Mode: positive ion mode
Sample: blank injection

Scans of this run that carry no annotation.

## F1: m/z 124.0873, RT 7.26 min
idx  m/z (Th)  INTENSITY (%)
1  99.9473  13
2  124.0866  100

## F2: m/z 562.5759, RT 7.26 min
idx  m/z (Th)  INTENSITY (%)
1  82.9421  9
2  101.0229  6
3  169.0580  7
4  195.1144  7
5  217.1031  8
6  278.2286  10
7  279.2734  7
8  281.2946  24
9  282.2873  13
10  283.2931  7
11  319.0085  7
12  324.3395  6
13  329.2299  6
14  366.9877  6
15  434.2478  6
16  517.1196  7
17  560.4294  8
18  562.5699  100

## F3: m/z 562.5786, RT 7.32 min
idx  m/z (Th)  INTENSITY (%)
1  231.1429  15
2  249.1504  14
3  256.8185  12
4  281.0215  14
5  281.2919  100
6  282.2818  63
7  283.2713  16
8  311.1639  12
9  337.1912  14
10  365.1844  12
11  379.2662  15
12  395.2056  12
13  415.0586  11
14  419.1857  22
15  498.9573  12
16  515.5443  12
17  538.4573  13
18  560.4554  16

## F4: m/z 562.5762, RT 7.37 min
idx  m/z (Th)  INTENSITY (%)
1  98.9174  11
2  193.0822  12
3  227.0906  12
4  251.1245  14
5  258.9535  14
6  281.2973  100
7  282.2904  55
8  283.2790  38
9  287.9318  10
10  305.1715  18
11  347.9360  18
12  357.2497  13
13  393.1659  12
14  519.0103  13
15  525.2019  11
16  559.4233  14
17  559.5342  13
18  560.4268  15

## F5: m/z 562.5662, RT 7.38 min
idx  m/z (Th)  INTENSITY (%)
1  135.0060  8
2  141.0493  5
3  173.0815  6
4  173.1209  6
5  253.2966  12
6  281.1195  6
7  281.2951  36
8  282.2801  31
9  283.2689  7
10  297.1649  6
11  391.3032  10
12  436.8458  7
13  446.1479  6
14  525.2753  7
15  534.9073  9
16  559.1279  6
17  559.5077  6
18  562.5679  100

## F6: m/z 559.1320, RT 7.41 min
idx  m/z (Th)  INTENSITY (%)
1  161.0683  5
2  169.2097  7
3  173.0107  9
4  212.0886  7
5  217.0787  6
6  223.0954  6
7  281.2975  26
8  282.2858  15
9  301.0523  6
10  337.0487  5
11  373.0993  15
12  374.0980  11
13  438.7187  7
14  438.9526  6
15  508.2509  6
16  545.0052  6
17  556.5917  6
18  559.1292  100

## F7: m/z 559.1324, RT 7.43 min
idx  m/z (Th)  INTENSITY (%)
1  133.0678  3
2  186.1883  3
3  209.0346  3
4  225.0627  3
5  226.0446  4
6  227.0387  3
7  281.2965  14
8  282.2780  7
9  298.0913  3
10  299.0602  4
11  371.1115  3
12  372.1113  3
13  373.1013  4
14  374.0768  3
15  399.3619  4
16  431.0948  5
17  554.3069  3
18  559.1290  100

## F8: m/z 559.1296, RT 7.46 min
idx  m/z (Th)  INTENSITY (%)
1  137.0967  5
2  213.0228  5
3  225.0390  10
4  228.1318  6
5  246.9042  5
6  253.0973  5
7  281.2972  27
8  282.2827  25
9  297.0835  5
10  300.0788  8
11  326.9715  5
12  357.0700  9
13  358.0700  6
14  373.1020  11
15  375.0974  7
16  389.2903  5
17  512.9625  5
18  559.1337  100

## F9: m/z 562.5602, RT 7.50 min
idx  m/z (Th)  INTENSITY (%)
1  203.0214  7
2  239.0621  5
3  256.0674  9
4  271.2158  5
5  274.8422  6
6  281.2968  25
7  282.2746  16
8  282.2933  24
9  317.9552  5
10  326.3215  6
11  346.7801  5
12  373.3609  5
13  383.3258  5
14  495.3914  7
15  519.2674  6
16  559.3842  5
17  560.1244  21
18  562.5651  100

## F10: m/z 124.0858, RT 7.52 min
idx  m/z (Th)  INTENSITY (%)
1  91.9488  3
2  98.0923  6
3  105.9342  3
4  124.0863  100

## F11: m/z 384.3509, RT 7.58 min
idx  m/z (Th)  INTENSITY (%)
1  101.0709  6
2  121.1029  6
3  179.1070  8
4  201.0229  6
5  209.1877  9
6  229.1484  6
7  237.2547  11
8  247.0216  7
9  297.3049  5
10  321.3183  5
11  325.1576  5
12  338.1268  8
13  338.3415  100
14  339.3329  16
15  339.3826  6
16  342.0738  8
17  368.3896  18
18  369.3105  6

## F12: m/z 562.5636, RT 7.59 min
idx  m/z (Th)  INTENSITY (%)
1  103.0055  5
2  256.0274  9
3  281.2968  43
4  282.2801  28
5  283.2847  7
6  317.9619  6
7  357.0451  5
8  415.2628  9
9  480.3518  7
10  501.1838  9
11  503.3184  5
12  506.6057  4
13  560.5500  6
14  562.5674  100

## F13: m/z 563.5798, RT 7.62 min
idx  m/z (Th)  INTENSITY (%)
1  184.9835  13
2  188.0348  8
3  202.9338  9
4  281.2946  100
5  282.2787  81
6  283.2828  21
7  297.1514  8
8  322.9747  8
9  324.2632  9
10  341.2644  8
11  360.8228  11
12  424.2072  12
13  450.1821  11
14  459.2169  9
15  538.9449  12
16  563.5743  70

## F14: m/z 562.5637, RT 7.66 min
idx  m/z (Th)  INTENSITY (%)
1  133.0878  10
2  166.1269  7
3  191.1422  9
4  199.1980  11
5  216.0550  5
6  281.2967  39
7  282.2815  40
8  283.2778  17
9  296.9047  6
10  320.9457  5
11  324.3387  10
12  352.9778  8
13  382.9986  5
14  391.0564  6
15  546.2847  5
16  559.3926  8
17  560.5483  5
18  562.5685  100

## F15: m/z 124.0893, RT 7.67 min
idx  m/z (Th)  INTENSITY (%)
1  107.0624  17
2  124.0877  100

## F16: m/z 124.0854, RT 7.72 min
idx  m/z (Th)  INTENSITY (%)
1  84.0546  5
2  124.0872  100

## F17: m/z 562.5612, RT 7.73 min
idx  m/z (Th)  INTENSITY (%)
1  98.9749  20
2  159.1372  15
3  177.0923  15
4  263.1972  9
5  265.0071  8
6  281.1328  14
7  281.2962  100
8  282.2794  64
9  282.3112  13
10  283.2983  19
11  309.2454  11
12  325.3240  14
13  392.1084  10
14  503.2738  12
15  545.3472  11
16  548.4780  9
17  559.1168  9
18  559.3463  10

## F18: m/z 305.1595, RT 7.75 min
idx  m/z (Th)  INTENSITY (%)
1  183.0063  4
2  247.0976  4
3  265.0874  6
4  271.1268  4
5  285.9188  4
6  305.1558  100

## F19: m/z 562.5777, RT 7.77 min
idx  m/z (Th)  INTENSITY (%)
1  122.1051  7
2  174.0698  11
3  209.1134  9
4  271.0940  11
5  272.0141  9
6  279.2756  9
7  281.2991  68
8  282.2791  100
9  286.0066  9
10  339.0946  7
11  411.3682  11
12  425.0728  9
13  447.3039  14
14  519.9280  8
15  520.8549  8
16  558.7758  8
17  560.4017  7
18  560.4779  8

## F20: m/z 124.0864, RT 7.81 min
idx  m/z (Th)  INTENSITY (%)
1  112.0406  5
2  124.0870  100

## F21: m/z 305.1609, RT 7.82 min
idx  m/z (Th)  INTENSITY (%)
1  167.9951  5
2  169.0777  6
3  171.1063  6
4  179.8816  6
5  207.1296  7
6  207.1604  8
7  227.1455  7
8  230.8629  7
9  244.1182  5
10  246.0990  7
11  261.1869  6
12  279.9776  6
13  305.1593  100

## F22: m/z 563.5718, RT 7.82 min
idx  m/z (Th)  INTENSITY (%)
1  211.0976  10
2  232.1264  10
3  233.0871  14
4  247.1855  7
5  279.2296  7
6  281.2935  100
7  282.2361  7
8  282.2811  81
9  283.3170  8
10  318.8731  8
11  365.1763  9
12  449.0596  9
13  482.2787  12
14  500.8978  7
15  528.3171  9
16  546.7128  10
17  563.5644  93

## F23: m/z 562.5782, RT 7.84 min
idx  m/z (Th)  INTENSITY (%)
1  153.0569  9
2  185.9891  7
3  203.0238  7
4  203.1479  7
5  206.9091  7
6  279.0267  6
7  281.2922  43
8  282.2777  58
9  282.3032  34
10  310.3072  9
11  317.0682  6
12  324.0124  6
13  347.1610  6
14  477.2561  8
15  483.3742  8
16  529.4547  8
17  559.5377  11
18  562.5736  100

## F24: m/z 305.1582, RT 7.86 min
idx  m/z (Th)  INTENSITY (%)
1  125.0984  9
2  132.0279  7
3  190.0326  8
4  247.0870  5
5  303.1501  15
6  305.1580  100

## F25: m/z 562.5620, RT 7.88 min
idx  m/z (Th)  INTENSITY (%)
1  86.0930  5
2  193.1179  6
3  245.0018  4
4  257.1187  6
5  278.3494  5
6  281.2970  47
7  282.2800  41
8  283.2833  6
9  293.1473  4
10  305.1240  5
11  311.3092  5
12  326.8425  6
13  408.1140  6
14  426.0722  5
15  455.3713  5
16  467.0414  5
17  559.4312  6
18  562.5674  100

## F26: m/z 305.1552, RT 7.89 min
idx  m/z (Th)  INTENSITY (%)
1  123.0711  55
2  163.0702  84
3  166.0610  74
4  175.1317  52
5  184.9491  71
6  189.1087  68
7  275.0797  100
8  288.1975  55
9  300.9197  68
10  303.1461  68
11  303.1911  65

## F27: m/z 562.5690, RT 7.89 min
idx  m/z (Th)  INTENSITY (%)
1  145.1234  5
2  253.2772  3
3  279.2804  5
4  281.2949  35
5  282.2849  34
6  286.1247  6
7  298.2750  3
8  313.2613  4
9  317.0920  4
10  324.1394  5
11  325.3410  4
12  355.1770  5
13  364.1459  5
14  369.0927  4
15  418.2529  3
16  534.2408  4
17  560.3248  4
18  562.5657  100

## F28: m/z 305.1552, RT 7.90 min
idx  m/z (Th)  INTENSITY (%)
1  153.0629  7
2  238.9682  6
3  279.1284  5
4  303.1407  6
5  305.1571  100

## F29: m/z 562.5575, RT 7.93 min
idx  m/z (Th)  INTENSITY (%)
1  97.1010  4
2  173.0788  3
3  217.1029  4
4  247.2553  4
5  255.0537  3
6  277.1472  4
7  281.2918  29
8  282.2850  14
9  283.2851  4
10  287.1122  3
11  298.9020  3
12  302.8964  5
13  326.3165  3
14  350.1794  4
15  371.1191  3
16  492.9743  4
17  560.5157  3
18  562.5651  100

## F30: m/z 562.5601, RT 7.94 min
idx  m/z (Th)  INTENSITY (%)
1  223.0979  4
2  254.1070  4
3  281.2947  36
4  282.2796  48
5  283.2919  7
6  310.3121  5
7  310.3320  5
8  322.8909  4
9  348.8035  4
10  354.9980  4
11  378.1882  5
12  463.3026  5
13  482.9970  4
14  536.9410  4
15  559.2059  6
16  560.2795  6
17  562.5670  100

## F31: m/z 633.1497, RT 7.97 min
idx  m/z (Th)  INTENSITY (%)
1  99.0816  3
2  113.1423  2
3  181.0843  2
4  225.0494  7
5  287.0143  4
6  297.0807  3
7  299.0644  8
8  357.0681  5
9  360.0277  2
10  361.0162  3
11  371.0939  4
12  372.1040  6
13  373.0985  12
14  374.0831  2
15  375.1113  2
16  445.1222  3
17  447.1235  5
18  633.1503  100

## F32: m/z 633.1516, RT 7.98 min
idx  m/z (Th)  INTENSITY (%)
1  111.0895  5
2  149.0520  6
3  223.0732  9
4  225.0595  8
5  236.1636  6
6  283.0487  8
7  287.0059  4
8  299.0722  5
9  301.0630  7
10  357.0659  8
11  358.0679  6
12  371.1074  5
13  372.1066  6
14  373.1016  20
15  374.1059  7
16  375.0800  6
17  629.4116  6
18  633.1483  100

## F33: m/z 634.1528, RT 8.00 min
idx  m/z (Th)  INTENSITY (%)
1  99.1191  6
2  223.0652  7
3  236.2424  9
4  248.8611  6
5  287.0626  7
6  331.2180  8
7  341.3185  7
8  357.0677  7
9  374.1083  6
10  385.1685  6
11  390.1180  9
12  413.2860  5
13  434.2503  7
14  447.3750  6
15  449.1342  8
16  599.3036  11
17  631.3250  6
18  634.1509  100

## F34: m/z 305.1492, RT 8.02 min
idx  m/z (Th)  INTENSITY (%)
1  113.0594  100
2  267.2236  79
3  283.8423  100
4  288.2004  61

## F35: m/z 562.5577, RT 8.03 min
idx  m/z (Th)  INTENSITY (%)
1  181.1002  10
2  190.8705  13
3  193.0919  17
4  193.1646  17
5  207.0902  10
6  281.2956  100
7  282.2749  87
8  283.2393  19
9  283.2822  26
10  297.2184  11
11  313.2782  14
12  324.3321  11
13  353.1447  11
14  371.0540  11
15  375.2335  12
16  442.4302  15
17  520.0414  17
18  559.2620  12

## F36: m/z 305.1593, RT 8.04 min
idx  m/z (Th)  INTENSITY (%)
1  199.0992  6
2  227.1633  5
3  245.2336  6
4  303.1504  7
5  305.1572  100

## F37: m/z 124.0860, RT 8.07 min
idx  m/z (Th)  INTENSITY (%)
1  84.0348  4
2  124.0865  100

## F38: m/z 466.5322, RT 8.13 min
idx  m/z (Th)  INTENSITY (%)
1  137.0981  6
2  242.2835  6
3  301.1025  5
4  303.8062  8
5  448.3386  6
6  464.3042  8
7  464.3527  6
8  466.5365  100

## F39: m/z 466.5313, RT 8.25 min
idx  m/z (Th)  INTENSITY (%)
1  155.0065  8
2  186.0893  4
3  235.1008  5
4  239.1117  7
5  242.2776  4
6  248.1367  7
7  279.0083  5
8  302.7686  4
9  309.2192  8
10  320.1536  5
11  320.8058  5
12  346.0103  7
13  433.3754  7
14  447.2870  6
15  447.3390  5
16  466.5374  100

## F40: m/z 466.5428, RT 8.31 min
idx  m/z (Th)  INTENSITY (%)
1  137.0560  6
2  146.0651  6
3  187.0356  5
4  216.1127  5
5  242.2793  6
6  291.2216  8
7  305.1564  7
8  334.2013  7
9  341.9140  7
10  401.3165  6
11  417.2174  7
12  424.9525  10
13  447.0128  5
14  449.2931  6
15  450.1652  5
16  464.2892  6
17  464.5086  6
18  466.5360  100

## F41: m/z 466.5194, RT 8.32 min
idx  m/z (Th)  INTENSITY (%)
1  82.0656  47
2  85.1023  50
3  111.1149  47
4  137.0607  97
5  171.1291  59
6  297.0880  47
7  335.1445  50
8  462.3435  65
9  463.6614  47
10  464.2271  100
11  464.4407  77

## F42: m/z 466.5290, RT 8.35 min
idx  m/z (Th)  INTENSITY (%)
1  115.9689  9
2  125.0276  10
3  139.0738  6
4  181.1581  6
5  217.8982  5
6  235.1306  4
7  244.8655  5
8  247.1998  5
9  320.8122  6
10  338.7891  4
11  353.2956  7
12  385.2759  5
13  400.2370  4
14  407.1990  5
15  428.1648  4
16  445.3641  5
17  447.1981  8
18  466.5344  100

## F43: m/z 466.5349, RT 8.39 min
idx  m/z (Th)  INTENSITY (%)
1  102.0548  5
2  209.9332  5
3  265.1042  4
4  293.2154  5
5  350.2220  8
6  404.9672  5
7  464.3177  5
8  464.4434  5
9  466.5400  100

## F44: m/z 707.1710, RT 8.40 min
idx  m/z (Th)  INTENSITY (%)
1  199.0881  6
2  223.0610  6
3  225.0439  8
4  278.2463  6
5  297.0946  6
6  299.0608  10
7  329.3623  8
8  355.0681  12
9  357.0738  6
10  359.0287  7
11  360.0295  8
12  371.1062  12
13  373.0983  9
14  447.2994  7
15  704.6277  31
16  705.5693  7
17  705.6202  38
18  707.1719  100

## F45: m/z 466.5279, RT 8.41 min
idx  m/z (Th)  INTENSITY (%)
1  140.1088  75
2  147.1143  67
3  202.1059  61
4  207.0992  67
5  209.0786  72
6  225.0483  100
7  226.0441  56
8  243.2845  61
9  266.1827  50
10  297.1419  78
11  298.0850  61
12  299.0678  58
13  301.7885  61
14  328.1306  53
15  395.7791  47
16  410.0874  44
17  424.9807  56

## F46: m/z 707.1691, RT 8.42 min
idx  m/z (Th)  INTENSITY (%)
1  139.0710  4
2  217.1962  7
3  225.0400  6
4  268.8089  6
5  287.0124  6
6  298.0852  8
7  355.0674  8
8  357.0698  14
9  371.1001  8
10  372.0994  7
11  373.0912  5
12  374.0988  6
13  445.1171  5
14  447.1152  8
15  685.6058  4
16  704.6110  26
17  705.6227  11
18  707.1721  100

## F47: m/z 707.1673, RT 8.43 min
idx  m/z (Th)  INTENSITY (%)
1  123.0898  5
2  137.0248  5
3  186.0627  6
4  227.0451  4
5  355.0694  4
6  356.0657  5
7  357.0722  5
8  360.0255  6
9  372.1064  6
10  373.1000  5
11  374.1093  4
12  379.3538  5
13  430.0759  5
14  447.1225  7
15  704.6245  29
16  705.6060  10
17  705.6392  10
18  707.1719  100

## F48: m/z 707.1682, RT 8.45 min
idx  m/z (Th)  INTENSITY (%)
1  101.0936  7
2  195.8115  8
3  285.0079  9
4  299.0593  12
5  301.0615  7
6  309.1429  6
7  359.0265  10
8  371.0838  9
9  372.1102  14
10  373.1033  14
11  431.0910  7
12  445.1147  8
13  446.1159  10
14  505.0891  6
15  703.6495  8
16  704.6268  27
17  705.6230  28
18  707.1717  100

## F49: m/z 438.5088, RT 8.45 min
idx  m/z (Th)  INTENSITY (%)
1  98.9868  7
2  143.0132  3
3  184.8721  3
4  207.1701  4
5  214.2547  3
6  225.0737  3
7  253.0988  4
8  267.7743  6
9  325.2480  4
10  379.1472  4
11  436.1826  4
12  438.5028  100

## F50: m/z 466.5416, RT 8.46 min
idx  m/z (Th)  INTENSITY (%)
1  124.0469  48
2  141.1619  48
3  157.1142  63
4  163.0337  82
5  184.8879  45
6  229.1682  80
7  236.0882  60
8  286.1916  80
9  296.1561  50
10  298.1031  48
11  321.1566  40
12  357.2136  40
13  434.1714  60
14  463.4991  48
15  464.3041  100

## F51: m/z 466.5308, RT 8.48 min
idx  m/z (Th)  INTENSITY (%)
1  85.1008  4
2  106.9612  5
3  126.0088  5
4  139.1160  3
5  170.9718  3
6  184.8875  5
7  226.0611  3
8  249.1028  4
9  251.0767  3
10  341.9280  3
11  377.1818  4
12  383.9804  5
13  420.2300  4
14  421.3405  3
15  453.1729  3
16  457.3566  5
17  464.2628  8
18  466.5345  100

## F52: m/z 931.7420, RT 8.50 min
idx  m/z (Th)  INTENSITY (%)
1  155.0771  11
2  173.0812  7
3  226.8642  6
4  282.8897  7
5  282.9638  5
6  329.2400  7
7  334.3083  9
8  415.1732  7
9  442.3311  9
10  443.2798  5
11  480.3797  6
12  667.8153  7
13  800.0110  7
14  843.1133  9
15  870.2828  7
16  928.6543  6
17  928.9952  6
18  931.7420  100

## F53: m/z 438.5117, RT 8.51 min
idx  m/z (Th)  INTENSITY (%)
1  97.0640  59
2  113.0812  68
3  121.0628  71
4  150.0289  65
5  163.0801  79
6  184.9931  68
7  242.2913  68
8  254.0777  53
9  270.3187  100
10  271.1155  82
11  309.1308  56
12  314.2794  71
13  335.1116  53
14  365.2517  53
15  414.9391  68
16  421.2724  91
17  436.3860  74
18  436.4255  62

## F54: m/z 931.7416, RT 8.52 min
idx  m/z (Th)  INTENSITY (%)
1  157.1232  5
2  184.0736  5
3  275.1895  5
4  284.1231  5
5  311.2903  8
6  341.1945  4
7  358.7337  7
8  465.2326  5
9  488.3412  5
10  541.2536  5
11  568.9017  6
12  591.4155  7
13  651.4693  4
14  760.1938  5
15  763.3044  6
16  812.1464  7
17  812.8868  7
18  931.7427  100

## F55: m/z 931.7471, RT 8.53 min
idx  m/z (Th)  INTENSITY (%)
1  176.1407  5
2  179.0673  7
3  215.1287  5
4  233.1205  8
5  423.2619  6
6  516.8343  7
7  589.1328  6
8  594.0966  6
9  687.6691  6
10  688.3773  5
11  697.3068  6
12  774.7204  5
13  844.4119  7
14  858.9702  8
15  869.8611  6
16  889.3652  8
17  927.9308  5
18  931.7440  100

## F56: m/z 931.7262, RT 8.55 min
idx  m/z (Th)  INTENSITY (%)
1  134.0191  70
2  335.1481  73
3  362.1608  62
4  419.1858  97
5  434.7339  100
6  534.4547  73
7  563.3726  78
8  640.4304  65
9  676.7448  78
10  751.4438  57
11  846.1198  68
12  853.0637  86
13  882.8986  73
14  912.4919  73
15  914.4712  59
16  918.8215  65
17  927.6455  76
18  929.7004  78

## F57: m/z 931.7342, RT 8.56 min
idx  m/z (Th)  INTENSITY (%)
1  127.0875  6
2  131.0666  4
3  173.0801  8
4  184.8862  4
5  209.0771  6
6  311.2918  6
7  359.1123  4
8  381.2394  4
9  393.1945  4
10  511.9981  4
11  563.8947  4
12  666.9305  4
13  746.4741  5
14  884.9050  6
15  927.5830  6
16  927.7977  7
17  929.0532  6
18  931.7405  100

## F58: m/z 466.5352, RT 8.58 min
idx  m/z (Th)  INTENSITY (%)
1  90.9755  3
2  123.1167  4
3  133.1053  4
4  162.0928  3
5  183.0281  2
6  249.1433  2
7  283.1638  2
8  308.2405  4
9  339.0374  2
10  381.3747  4
11  405.3215  3
12  424.8436  2
13  449.2020  2
14  449.4631  2
15  464.3130  3
16  464.3961  3
17  464.4524  2
18  466.5360  100

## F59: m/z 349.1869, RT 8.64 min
idx  m/z (Th)  INTENSITY (%)
1  101.0570  4
2  192.9664  4
3  208.8690  4
4  235.0998  6
5  292.1130  4
6  347.1813  5
7  349.1848  100

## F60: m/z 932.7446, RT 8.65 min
idx  m/z (Th)  INTENSITY (%)
1  124.9392  6
2  181.0759  5
3  184.8871  6
4  268.8185  5
5  284.1599  7
6  302.9550  6
7  343.2191  5
8  355.2571  6
9  356.8290  6
10  366.0977  5
11  382.4059  5
12  434.1072  7
13  516.2795  6
14  552.6590  7
15  693.2899  6
16  911.2402  6
17  931.1181  7
18  932.7495  100

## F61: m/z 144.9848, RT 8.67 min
idx  m/z (Th)  INTENSITY (%)
1  121.9655  100
2  123.9641  9
3  131.9623  15

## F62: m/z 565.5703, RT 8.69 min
idx  m/z (Th)  INTENSITY (%)
1  120.9857  8
2  162.0649  8
3  173.0713  8
4  265.1659  7
5  281.1406  7
6  281.3012  17
7  282.2798  70
8  283.2846  23
9  299.2916  8
10  299.3368  7
11  309.3281  9
12  310.3097  30
13  327.3419  8
14  420.3392  7
15  562.5635  48
16  563.2822  11
17  563.5566  23
18  565.5674  100

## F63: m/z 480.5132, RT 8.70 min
idx  m/z (Th)  INTENSITY (%)
1  89.0564  10
2  142.8997  9
3  163.1110  8
4  173.0843  8
5  196.1764  7
6  205.1254  7
7  229.1163  10
8  241.0266  7
9  254.0486  7
10  259.1113  7
11  310.2117  13
12  311.2014  8
13  315.9250  7
14  358.1703  7
15  415.3825  7
16  436.4768  12
17  477.8613  11
18  480.5126  100

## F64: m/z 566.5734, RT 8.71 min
idx  m/z (Th)  INTENSITY (%)
1  125.0998  10
2  203.0598  11
3  253.1206  13
4  281.2985  53
5  282.2813  100
6  283.2838  19
7  299.3012  11
8  308.1484  11
9  309.3317  23
10  310.3099  73
11  311.3082  15
12  328.3426  14
13  379.3438  10
14  449.2206  11
15  514.1331  11
16  563.5997  10
17  564.5416  11
18  566.5720  72

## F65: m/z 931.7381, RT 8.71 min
idx  m/z (Th)  INTENSITY (%)
1  89.0593  5
2  117.0938  3
3  137.1007  4
4  151.1441  3
5  242.0615  4
6  253.1023  3
7  305.0294  3
8  311.2961  4
9  330.0998  4
10  384.9968  3
11  572.3235  4
12  606.4902  6
13  663.6030  5
14  685.6780  3
15  846.0564  3
16  852.6741  4
17  929.9387  5
18  931.7435  100

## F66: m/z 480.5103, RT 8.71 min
idx  m/z (Th)  INTENSITY (%)
1  193.0850  6
2  203.0598  4
3  228.2242  4
4  256.2684  7
5  259.0897  6
6  284.2989  9
7  285.2980  4
8  297.2944  5
9  308.8015  4
10  333.1437  4
11  341.1967  5
12  354.3758  5
13  355.3756  5
14  407.2541  4
15  412.3717  5
16  441.3023  5
17  480.5132  100

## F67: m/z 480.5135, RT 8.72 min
idx  m/z (Th)  INTENSITY (%)
1  80.9461  6
2  112.0331  6
3  124.0525  6
4  175.9509  7
5  207.1061  6
6  238.0308  10
7  243.8459  6
8  256.2605  10
9  312.3188  6
10  319.0870  5
11  327.1126  5
12  332.1023  5
13  338.0230  5
14  353.3068  5
15  418.2589  5
16  422.0546  7
17  462.2674  8
18  480.5153  100

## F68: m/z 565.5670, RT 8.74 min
idx  m/z (Th)  INTENSITY (%)
1  117.0939  8
2  227.0568  7
3  281.2908  35
4  282.2777  100
5  283.2807  26
6  287.0241  10
7  299.3054  19
8  309.3252  11
9  310.3068  67
10  324.3432  7
11  327.3339  9
12  328.3395  8
13  342.7687  9
14  466.3097  9
15  502.3534  7
16  562.5668  36
17  563.4028  8
18  565.5695  89

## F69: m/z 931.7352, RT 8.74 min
idx  m/z (Th)  INTENSITY (%)
1  82.9457  3
2  101.0972  4
3  233.0087  3
4  284.8109  4
5  289.1797  3
6  373.1090  4
7  434.3188  3
8  535.3568  4
9  577.3480  3
10  607.3456  3
11  648.3420  3
12  731.1147  5
13  760.6382  4
14  777.0397  4
15  896.1008  5
16  914.9944  4
17  927.8823  7
18  931.7428  100

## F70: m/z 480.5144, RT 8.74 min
idx  m/z (Th)  INTENSITY (%)
1  142.0925  6
2  173.0791  5
3  217.1183  8
4  228.2311  6
5  246.1799  10
6  251.1200  6
7  256.2650  8
8  273.1915  7
9  285.2973  7
10  303.8094  7
11  314.1424  8
12  353.2879  6
13  383.0765  6
14  407.2147  8
15  415.3338  6
16  435.3221  8
17  478.3641  7
18  480.5093  100

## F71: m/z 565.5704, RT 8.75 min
idx  m/z (Th)  INTENSITY (%)
1  281.2954  25
2  282.2807  47
3  283.2837  11
4  299.3052  16
5  309.3206  9
6  310.3154  45
7  311.3161  13
8  327.3454  10
9  333.0427  5
10  360.7690  4
11  361.2534  4
12  394.9206  4
13  399.8858  5
14  437.2088  4
15  562.5714  29
16  563.3643  7
17  563.5760  22
18  565.5667  100

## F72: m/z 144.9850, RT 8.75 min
idx  m/z (Th)  INTENSITY (%)
1  114.9556  5
2  121.9656  100
3  123.9622  5
4  131.9613  18
5  144.9811  17

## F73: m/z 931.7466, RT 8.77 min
idx  m/z (Th)  INTENSITY (%)
1  85.1001  4
2  117.0898  6
3  197.0678  4
4  244.0385  3
5  297.1422  3
6  298.1855  3
7  310.2758  3
8  345.1717  3
9  383.1554  3
10  407.3066  4
11  447.9418  3
12  584.6821  3
13  587.5323  3
14  821.1763  5
15  825.4973  4
16  875.9852  5
17  917.0222  3
18  931.7424  100

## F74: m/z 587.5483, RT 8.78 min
idx  m/z (Th)  INTENSITY (%)
1  184.8912  7
2  281.3017  7
3  285.8152  9
4  287.0171  9
5  307.3091  10
6  310.3070  18
7  310.3490  10
8  355.2254  11
9  373.1577  8
10  400.7272  8
11  412.8732  7
12  435.2576  8
13  558.0188  13
14  558.9958  8
15  585.0698  7
16  585.4639  9
17  585.9921  14
18  587.5527  100
